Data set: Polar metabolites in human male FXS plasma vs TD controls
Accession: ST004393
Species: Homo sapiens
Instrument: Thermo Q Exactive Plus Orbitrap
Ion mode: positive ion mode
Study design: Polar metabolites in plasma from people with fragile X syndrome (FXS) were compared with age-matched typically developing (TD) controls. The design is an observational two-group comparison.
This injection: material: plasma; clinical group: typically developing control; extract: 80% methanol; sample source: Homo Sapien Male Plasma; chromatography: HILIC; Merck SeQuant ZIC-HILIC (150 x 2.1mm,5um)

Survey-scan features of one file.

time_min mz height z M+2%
6.43 130.086 2.9e7 1 -
6.43 84.081 6.3e6 1 -
6.43 213.098 1.3e6 - -
6.46 72.081 2.6e7 1 -
6.46 123.103 6.4e5 - -
6.46 76.095 5.3e5 - -
6.48 87.092 1.5e6 - -
6.48 126.103 1.5e6 - -
6.48 217.154 1.1e6 1 -
6.48 214.091 8.2e5 1 -
6.51 72.081 2.6e7 1 -
6.51 146.081 8.4e6 1 -
6.51 74.097 6.2e6 - -
6.51 127.087 1.3e6 - -
6.51 194.084 8.6e5 1 -
6.51 100.076 6.7e5 - -
6.53 138.102 3.9e6 - -
6.53 115.087 1.3e6 - -
6.53 141.102 1.1e6 - -
6.53 139.123 9.2e5 - -
6.55 113.107 6.2e6 1 -
6.55 130.159 1.1e6 - -
6.58 116.071 5.5e7 1 -
6.58 123.055 3.2e6 - -
6.60 70.066 6.6e6 - -
6.60 90.092 1.9e6 - -
6.62 147.113 3.2e6 1 -
6.62 116.065 1.1e6 - -
6.65 116.066 1.5e6 - -
6.65 127.123 9.5e5 - -
6.67 113.108 5.5e6 - -
6.67 250.051 2.1e6 1 -
6.67 116.083 6.3e5 - -
6.70 121.087 4.6e6 - -
6.70 90.092 2.5e6 1 -
6.70 117.068 1.0e6 - -
6.70 157.097 6.6e5 1 -
6.70 154.134 5.9e5 - -
6.72 116.071 2.8e8 1 -
6.72 70.066 1.8e7 1 -
